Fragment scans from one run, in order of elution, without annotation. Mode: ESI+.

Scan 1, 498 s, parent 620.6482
strong (>30%): 262.274 602.634
medium (5-30%): 603.638 263.277 264.288 280.286 584.619
weak (<5%): 250.271 604.632 236.260

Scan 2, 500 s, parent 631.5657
strong (>30%): 227.219 255.253
medium (5-30%): 256.257 228.223
weak (<5%): 283.287

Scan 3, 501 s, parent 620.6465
strong (>30%): 262.275 602.638
medium (5-30%): 263.278 603.637 280.288 250.276 264.291 584.628 82.072
weak (<5%): 604.642

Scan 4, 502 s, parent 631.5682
strong (>30%): 255.254 227.221
medium (5-30%): 256.257 228.224 283.288 199.186

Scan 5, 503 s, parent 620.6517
strong (>30%): 262.276 602.638
medium (5-30%): 263.279 280.289 603.641 264.289 584.623 236.258
weak (<5%): 585.636 250.275

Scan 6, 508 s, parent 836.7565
strong (>30%): 836.757 227.222 309.307
medium (5-30%): 283.290 834.740 228.225 255.256 310.311
weak (<5%): 171.150 311.324

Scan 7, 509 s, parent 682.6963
strong (>30%): 664.685 682.695 665.689 262.279 280.290
medium (5-30%): 679.575 646.669 298.300 680.580 311.322

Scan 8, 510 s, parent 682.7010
strong (>30%): 664.687 682.697 665.688 280.291
medium (5-30%): 262.276 646.675 298.303 647.673 311.327 679.577

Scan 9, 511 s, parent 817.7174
strong (>30%): 227.223 309.309
medium (5-30%): 813.683 310.311 228.227 814.689
weak (<5%): 815.689 311.322

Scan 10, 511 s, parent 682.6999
strong (>30%): 664.687 682.700 665.687 280.291
medium (5-30%): 262.278 646.672 298.303 263.275 666.702 311.324

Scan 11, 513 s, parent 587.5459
strong (>30%): 255.257 227.223
medium (5-30%): 228.228 256.259 283.295 199.188

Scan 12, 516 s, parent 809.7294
strong (>30%): 809.729
medium (5-30%): 283.292 227.224 255.257 311.327 284.297
weak (<5%): 228.229 312.328 256.263 285.297

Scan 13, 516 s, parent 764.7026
strong (>30%): 283.293 227.224 764.704 255.259
medium (5-30%): 284.295 228.228 256.262 199.191 311.328

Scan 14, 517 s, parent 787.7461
strong (>30%): 283.293 311.327
medium (5-30%): 312.330 284.296 227.225 309.310
weak (<5%): 313.335

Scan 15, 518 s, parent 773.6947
strong (>30%): 227.225 309.312
medium (5-30%): 770.664 769.659 310.315 228.229 311.326 771.668

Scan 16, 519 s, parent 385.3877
strong (>30%): 385.388
medium (5-30%): 97.075 109.076 383.412
weak (<5%): 123.094 367.370 83.057 81.079 110.080 109.112

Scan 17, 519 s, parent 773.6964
strong (>30%): 227.226 309.311 311.328
medium (5-30%): 769.660 770.665 228.229 310.314 312.333 771.672

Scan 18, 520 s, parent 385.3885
strong (>30%): 385.388
medium (5-30%): 97.074 109.076 367.374
weak (<5%): 383.409 81.078 123.094 83.094 95.095 109.109

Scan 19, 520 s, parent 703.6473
strong (>30%): 283.294 255.260 227.226
medium (5-30%): 284.296 256.263 228.228
weak (<5%): 311.330

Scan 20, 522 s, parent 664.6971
strong (>30%): 264.298
medium (5-30%): 646.683 628.668 282.309 265.302 252.295 647.686 629.673 648.695 616.679

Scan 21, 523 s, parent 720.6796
strong (>30%): 283.295 227.226 255.261 720.676
medium (5-30%): 284.299 256.264 228.230 311.330 199.154
weak (<5%): 197.138

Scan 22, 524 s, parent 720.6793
strong (>30%): 283.295 227.227 255.260 720.679
medium (5-30%): 284.299 228.230 256.266 311.328
weak (<5%): 199.194 469.365

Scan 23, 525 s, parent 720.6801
strong (>30%): 283.296 227.227 255.262 720.680
medium (5-30%): 284.300 228.230 256.267 311.331 199.191
weak (<5%): 197.139

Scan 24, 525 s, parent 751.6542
strong (>30%): 751.655
medium (5-30%): 748.714 749.724
weak (<5%): 227.227 283.296 309.315 310.319 255.264 228.231 311.326

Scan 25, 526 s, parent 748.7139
strong (>30%): 748.715 227.226 309.313
medium (5-30%): 746.700 283.295 310.317 228.230 255.259
weak (<5%): 311.326 441.406

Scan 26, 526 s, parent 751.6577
strong (>30%): 751.655
medium (5-30%): 748.714
weak (<5%): 227.229 749.724 228.230 309.315 310.317 469.375 283.292 311.325

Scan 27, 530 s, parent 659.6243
strong (>30%): 283.298 227.228 255.263
medium (5-30%): 264.300 228.230 284.298 256.266
weak (<5%): 646.694 628.680 311.335

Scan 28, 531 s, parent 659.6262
strong (>30%): 283.298 227.229 255.263
medium (5-30%): 284.303 264.301 256.265 228.232
weak (<5%): 311.331 646.700

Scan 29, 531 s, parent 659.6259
strong (>30%): 227.229 283.299 255.264
medium (5-30%): 284.303 228.232 256.267 264.300
weak (<5%): 311.333 199.194 95.097

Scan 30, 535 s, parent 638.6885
strong (>30%): 264.303 620.678
medium (5-30%): 602.660 265.307 252.301 282.315 621.677 603.669 590.664 622.691

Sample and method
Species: Homo sapiens
Mass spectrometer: maXis
Material: feces (swab extract)
Method: RP C18 LC-MS/MS positive, maXis qTOF
Extract: 90% ethanol
Title: AMG 500 antibiotics 09222016
